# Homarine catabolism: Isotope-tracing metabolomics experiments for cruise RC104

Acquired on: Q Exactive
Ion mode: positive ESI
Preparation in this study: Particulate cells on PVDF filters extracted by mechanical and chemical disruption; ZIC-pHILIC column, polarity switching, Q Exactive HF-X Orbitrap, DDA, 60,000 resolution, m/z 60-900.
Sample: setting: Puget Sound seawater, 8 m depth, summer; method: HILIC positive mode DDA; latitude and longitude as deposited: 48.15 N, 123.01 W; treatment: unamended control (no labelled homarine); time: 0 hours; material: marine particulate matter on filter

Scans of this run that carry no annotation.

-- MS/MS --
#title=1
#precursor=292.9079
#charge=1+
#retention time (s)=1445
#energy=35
m/z	Rel. Int.
128.9536	1.00
226.9364	0.09
292.9079	0.23

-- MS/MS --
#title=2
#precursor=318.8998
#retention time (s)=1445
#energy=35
m/z	Rel. Int.
128.9536	1.00
234.9178	0.05
274.9100	0.28

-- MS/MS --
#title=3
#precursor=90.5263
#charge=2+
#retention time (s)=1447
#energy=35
m/z	Rel. Int.
56.9656	0.50
57.5668	0.04
59.6973	0.04
60.0451	0.10
64.5908	0.04
67.5106	0.19
70.0134	0.04
70.0658	0.04
72.0450	0.05
72.0815	1.00
73.0848	0.06
74.4384	0.03
76.5159	0.17
79.0185	0.15
80.1378	0.03
85.5208	0.05
88.0238	0.06
179.3758	0.04

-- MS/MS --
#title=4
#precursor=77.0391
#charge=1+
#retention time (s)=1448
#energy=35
m/z	Rel. Int.
50.0159	0.34
50.9224	0.06
51.0237	1.00
53.0394	0.23
62.0668	0.05
62.9207	0.06
64.5086	0.05
68.1101	0.05
70.0388	0.06
70.6393	0.05
74.0950	0.06
77.0392	0.97

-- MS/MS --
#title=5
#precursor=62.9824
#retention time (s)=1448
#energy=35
m/z	Rel. Int.
52.5607	0.01
62.9825	1.00

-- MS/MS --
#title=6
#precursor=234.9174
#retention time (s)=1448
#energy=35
m/z	Rel. Int.
128.9536	1.00

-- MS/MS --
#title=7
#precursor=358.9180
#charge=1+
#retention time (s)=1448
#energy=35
m/z	Rel. Int.
128.9537	1.00
340.8821	0.06

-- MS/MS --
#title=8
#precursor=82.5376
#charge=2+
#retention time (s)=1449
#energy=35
m/z	Rel. Int.
62.0245	0.04
71.0298	1.00
71.5299	0.08
80.0350	0.25
82.5377	0.06
100.0248	0.07
118.0351	0.05

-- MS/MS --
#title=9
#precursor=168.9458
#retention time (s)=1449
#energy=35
m/z	Rel. Int.
128.9536	1.00

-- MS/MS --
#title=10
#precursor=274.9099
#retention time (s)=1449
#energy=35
m/z	Rel. Int.
128.9536	1.00
234.9177	0.05
274.9100	0.07

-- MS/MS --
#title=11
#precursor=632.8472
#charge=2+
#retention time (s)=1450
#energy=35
m/z	Rel. Int.
128.9536	0.65
214.3251	0.02
234.9177	0.03
340.8820	0.09
358.8925	0.02
446.8461	1.00
464.8573	0.06
764.7392	0.07

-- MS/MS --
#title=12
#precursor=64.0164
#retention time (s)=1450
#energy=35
m/z	Rel. Int.
58.5133	1.00

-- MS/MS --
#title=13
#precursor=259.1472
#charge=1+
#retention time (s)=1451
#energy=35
m/z	Rel. Int.
54.9138	0.41
54.9671	0.40
85.9485	0.50
106.8598	0.50
108.1206	0.56
128.9536	1.00

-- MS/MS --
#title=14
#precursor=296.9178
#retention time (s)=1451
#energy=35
m/z	Rel. Int.
128.9536	1.00
179.0954	0.02
234.9178	0.29
238.7539	0.02
252.9280	0.04
268.7550	0.02

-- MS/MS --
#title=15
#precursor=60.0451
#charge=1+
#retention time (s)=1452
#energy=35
m/z	Rel. Int.
60.0452	1.00

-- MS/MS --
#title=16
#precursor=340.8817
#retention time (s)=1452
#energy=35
m/z	Rel. Int.
128.9536	1.00
234.9176	0.09
340.8818	0.13

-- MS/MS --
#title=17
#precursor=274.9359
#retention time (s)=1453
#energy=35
m/z	Rel. Int.
128.9536	1.00
234.9177	0.06

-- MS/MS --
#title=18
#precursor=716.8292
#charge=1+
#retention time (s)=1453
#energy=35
m/z	Rel. Int.
62.9825	0.02
128.9536	1.00
340.8819	0.07
446.8463	0.27
486.8387	0.63
499.8286	0.05
504.8497	0.03

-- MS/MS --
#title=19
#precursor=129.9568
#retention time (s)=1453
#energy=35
m/z	Rel. Int.
62.9825	0.16
76.9693	0.01
124.8554	0.01
129.9570	1.00

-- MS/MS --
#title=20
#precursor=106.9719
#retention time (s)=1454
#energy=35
m/z	Rel. Int.
59.9251	0.95
94.0170	0.96
94.8994	0.87
103.0868	1.00

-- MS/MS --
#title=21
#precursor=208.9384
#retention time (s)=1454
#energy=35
m/z	Rel. Int.
128.9536	1.00

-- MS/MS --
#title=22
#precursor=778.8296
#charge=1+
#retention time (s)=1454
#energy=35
m/z	Rel. Int.
128.9536	0.62
340.8820	0.09
358.8925	0.02
446.8462	0.33
464.8583	0.03
486.8388	1.00
504.8502	0.05

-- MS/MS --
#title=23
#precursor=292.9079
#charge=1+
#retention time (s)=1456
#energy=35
m/z	Rel. Int.
128.9536	1.00
226.9364	0.09
292.9079	0.22

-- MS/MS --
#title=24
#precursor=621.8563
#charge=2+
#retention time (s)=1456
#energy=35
m/z	Rel. Int.
128.9536	1.00
413.8601	0.84
414.3614	0.04
552.8085	0.03
658.7745	0.29
698.7678	0.30

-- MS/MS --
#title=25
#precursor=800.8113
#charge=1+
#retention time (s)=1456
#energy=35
m/z	Rel. Int.
128.9536	1.00
552.8104	0.49

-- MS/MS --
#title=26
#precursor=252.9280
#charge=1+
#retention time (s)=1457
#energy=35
m/z	Rel. Int.
128.9536	1.00
226.9365	0.09
234.9177	0.05

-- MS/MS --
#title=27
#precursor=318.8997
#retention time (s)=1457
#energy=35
m/z	Rel. Int.
128.9536	1.00
234.9176	0.06
274.9100	0.29

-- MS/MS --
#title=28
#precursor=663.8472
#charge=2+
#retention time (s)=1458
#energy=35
m/z	Rel. Int.
128.9536	0.79
446.8462	1.00
447.3477	0.06
658.7753	0.05
764.7388	0.29
800.7592	0.04

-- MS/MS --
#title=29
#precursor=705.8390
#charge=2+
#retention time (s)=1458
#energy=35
m/z	Rel. Int.
128.9536	0.75
446.8462	0.13
466.8425	1.00
467.3439	0.07
658.7748	0.07
764.7387	0.26
800.7597	0.04
822.7424	0.14
870.7017	0.04
888.7148	0.03

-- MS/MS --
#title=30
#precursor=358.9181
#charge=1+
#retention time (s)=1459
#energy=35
m/z	Rel. Int.
128.9536	1.00
234.9177	0.03
340.8818	0.09

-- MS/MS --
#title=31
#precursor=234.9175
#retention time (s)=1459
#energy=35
m/z	Rel. Int.
128.9536	1.00

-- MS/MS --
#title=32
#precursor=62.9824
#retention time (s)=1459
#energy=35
m/z	Rel. Int.
55.6814	0.01
59.1602	0.01
62.9825	1.00

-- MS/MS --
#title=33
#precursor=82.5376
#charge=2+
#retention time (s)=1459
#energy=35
m/z	Rel. Int.
62.0245	0.03
71.0298	1.00
71.5299	0.08
80.0350	0.25
80.5352	0.02
82.5377	0.06
100.0248	0.06
118.0352	0.04

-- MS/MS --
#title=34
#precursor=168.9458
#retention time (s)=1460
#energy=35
m/z	Rel. Int.
128.9536	1.00

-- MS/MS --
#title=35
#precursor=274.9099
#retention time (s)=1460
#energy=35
m/z	Rel. Int.
128.9536	1.00
234.9177	0.06
274.9101	0.08

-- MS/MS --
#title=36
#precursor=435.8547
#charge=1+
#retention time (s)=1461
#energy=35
m/z	Rel. Int.
62.9825	0.03
128.9536	1.00

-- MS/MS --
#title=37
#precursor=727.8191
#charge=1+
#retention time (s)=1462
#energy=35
m/z	Rel. Int.
128.9536	1.00
214.3231	0.02

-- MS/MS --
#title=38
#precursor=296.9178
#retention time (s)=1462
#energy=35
m/z	Rel. Int.
80.1151	0.02
112.0765	0.02
128.9537	1.00
166.8747	0.02
178.2218	0.02
219.1655	0.05
219.1780	0.05
234.9178	0.24

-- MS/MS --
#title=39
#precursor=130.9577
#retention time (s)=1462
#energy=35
m/z	Rel. Int.
54.0172	0.01
62.9825	0.16
73.0289	0.01
130.9579	1.00

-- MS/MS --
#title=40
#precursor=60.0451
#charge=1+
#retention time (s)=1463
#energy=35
m/z	Rel. Int.
60.0451	1.00

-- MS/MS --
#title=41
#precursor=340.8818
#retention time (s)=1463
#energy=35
m/z	Rel. Int.
128.9535	1.00
234.9176	0.08
340.8817	0.12

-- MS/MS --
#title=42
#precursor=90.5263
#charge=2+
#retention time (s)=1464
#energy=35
m/z	Rel. Int.
56.9655	0.45
59.4238	0.03
60.0452	0.08
64.4228	0.03
67.5105	0.14
72.0450	0.06
72.0814	1.00
72.7928	0.03
73.0849	0.04
73.0993	0.03
76.5158	0.15
79.0184	0.13
84.4485	0.03
85.5210	0.08
88.0237	0.10
114.2440	0.03
124.6484	0.03
166.9714	0.03

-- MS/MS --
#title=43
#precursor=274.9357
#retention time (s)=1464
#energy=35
m/z	Rel. Int.
128.9535	1.00
234.9176	0.06

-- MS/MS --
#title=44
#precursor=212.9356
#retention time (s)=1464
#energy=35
m/z	Rel. Int.
50.9319	0.02
62.9825	0.03
128.9536	1.00
145.0121	0.02
150.1883	0.02
168.9461	0.04

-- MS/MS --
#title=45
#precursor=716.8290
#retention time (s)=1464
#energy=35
m/z	Rel. Int.
62.9825	0.02
128.9536	1.00
340.8819	0.06
446.8463	0.24
486.8388	0.60
499.8286	0.07
504.8501	0.03

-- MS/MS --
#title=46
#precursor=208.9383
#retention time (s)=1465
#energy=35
m/z	Rel. Int.
128.9536	1.00

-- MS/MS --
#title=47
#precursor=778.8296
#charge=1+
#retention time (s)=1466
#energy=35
m/z	Rel. Int.
128.9536	0.66
340.8818	0.09
358.8917	0.03
446.8462	0.36
464.8568	0.04
486.8387	1.00
504.8490	0.06

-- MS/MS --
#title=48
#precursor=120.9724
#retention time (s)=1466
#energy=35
m/z	Rel. Int.
59.9418	0.08
62.9825	1.00
89.9606	0.07
120.9724	0.36

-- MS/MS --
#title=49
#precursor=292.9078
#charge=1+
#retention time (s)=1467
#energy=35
m/z	Rel. Int.
128.9536	1.00
226.9364	0.09
292.9080	0.21

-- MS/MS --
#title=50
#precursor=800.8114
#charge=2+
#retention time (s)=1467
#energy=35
m/z	Rel. Int.
128.9536	0.63
446.8460	0.03
552.8102	1.00
553.3119	0.02
764.7393	0.02
870.7025	0.02
976.6672	0.16

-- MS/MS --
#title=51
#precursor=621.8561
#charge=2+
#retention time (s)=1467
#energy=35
m/z	Rel. Int.
128.9536	1.00
413.8600	0.85
414.3616	0.05
552.8137	0.03
658.7740	0.30
698.7675	0.29

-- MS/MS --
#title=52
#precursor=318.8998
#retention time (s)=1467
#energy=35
m/z	Rel. Int.
128.9536	1.00
234.9176	0.06
274.9100	0.26

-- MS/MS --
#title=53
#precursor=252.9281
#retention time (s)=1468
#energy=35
m/z	Rel. Int.
128.9536	1.00
226.9363	0.07
234.9177	0.07

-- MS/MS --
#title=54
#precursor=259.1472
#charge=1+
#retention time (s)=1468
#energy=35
m/z	Rel. Int.
72.8796	0.09
128.9536	1.00
129.9675	0.08

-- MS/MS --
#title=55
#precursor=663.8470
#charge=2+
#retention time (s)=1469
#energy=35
m/z	Rel. Int.
128.9536	0.74
214.9590	0.04
446.8460	1.00
447.3481	0.05
658.7749	0.05
764.7389	0.30
800.7630	0.03

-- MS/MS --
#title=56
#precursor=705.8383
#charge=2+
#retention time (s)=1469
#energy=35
m/z	Rel. Int.
128.9537	0.77
446.8464	0.14
466.8427	1.00
467.3444	0.06
658.7752	0.07
764.7392	0.28
800.7573	0.02
822.7426	0.15
870.7041	0.05
888.7108	0.03

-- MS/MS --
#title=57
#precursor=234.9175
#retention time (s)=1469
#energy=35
m/z	Rel. Int.
128.9536	1.00

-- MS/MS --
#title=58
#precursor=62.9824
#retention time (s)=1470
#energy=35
m/z	Rel. Int.
62.5312	0.01
62.9825	1.00

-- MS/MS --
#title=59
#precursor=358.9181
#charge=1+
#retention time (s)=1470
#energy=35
m/z	Rel. Int.
128.9536	1.00
234.9178	0.04
340.8818	0.10

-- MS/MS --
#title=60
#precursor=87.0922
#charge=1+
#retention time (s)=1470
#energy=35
m/z	Rel. Int.
53.0393	0.03
58.0659	0.03
70.0658	1.00
87.0922	0.32

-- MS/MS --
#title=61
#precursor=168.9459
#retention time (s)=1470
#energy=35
m/z	Rel. Int.
128.9535	1.00

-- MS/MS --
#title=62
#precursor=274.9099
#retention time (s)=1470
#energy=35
m/z	Rel. Int.
128.9535	1.00
234.9176	0.06
274.9100	0.07

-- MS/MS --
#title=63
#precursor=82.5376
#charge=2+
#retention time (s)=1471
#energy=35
m/z	Rel. Int.
62.0245	0.04
71.0298	1.00
71.5299	0.09
80.0350	0.25
82.5377	0.06
100.0248	0.06
118.0352	0.04

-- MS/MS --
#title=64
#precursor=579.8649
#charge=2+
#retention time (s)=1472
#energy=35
m/z	Rel. Int.
128.9536	1.00
393.8642	0.34
552.8104	0.03
658.7742	0.38

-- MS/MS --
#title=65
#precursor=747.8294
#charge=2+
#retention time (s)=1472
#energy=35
m/z	Rel. Int.
128.9536	1.00
499.8283	0.84
500.3300	0.06
658.7750	0.04
764.7391	0.08
870.7031	0.43
871.7078	0.03
888.7136	0.21

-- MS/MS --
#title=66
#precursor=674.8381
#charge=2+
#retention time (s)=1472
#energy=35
m/z	Rel. Int.
128.9537	0.96
446.8464	0.22
466.8427	1.00
467.3445	0.06
658.7755	0.08
764.7393	0.32
800.7599	0.03
822.7424	0.15
870.7039	0.06
888.7164	0.03
910.6959	0.02

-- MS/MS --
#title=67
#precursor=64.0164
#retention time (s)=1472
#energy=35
m/z	Rel. Int.
55.3319	1.00
59.3308	0.78
60.8694	0.67

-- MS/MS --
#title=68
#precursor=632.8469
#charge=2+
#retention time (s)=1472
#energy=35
m/z	Rel. Int.
128.9536	0.67
234.9177	0.03
340.8818	0.07
358.8921	0.03
446.8459	1.00
464.8570	0.05
764.7393	0.09

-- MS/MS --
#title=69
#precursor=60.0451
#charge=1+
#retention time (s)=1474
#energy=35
m/z	Rel. Int.
60.0451	1.00

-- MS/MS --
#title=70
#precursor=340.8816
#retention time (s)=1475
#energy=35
m/z	Rel. Int.
128.9536	1.00
234.9177	0.09
340.8819	0.12

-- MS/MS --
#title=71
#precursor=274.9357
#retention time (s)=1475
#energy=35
m/z	Rel. Int.
128.9536	1.00
234.9177	0.05

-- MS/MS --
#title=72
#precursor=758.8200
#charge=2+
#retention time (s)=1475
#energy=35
m/z	Rel. Int.
128.9536	1.00
764.7390	0.08
870.7033	0.17
888.7139	0.06
910.6953	0.69
911.6987	0.04
954.6747	0.02

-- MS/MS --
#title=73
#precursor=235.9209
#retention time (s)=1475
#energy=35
m/z	Rel. Int.
62.9825	0.02
128.9536	1.00
129.9570	0.99
235.9216	0.02

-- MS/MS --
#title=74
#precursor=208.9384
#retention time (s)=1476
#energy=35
m/z	Rel. Int.
128.9536	1.00
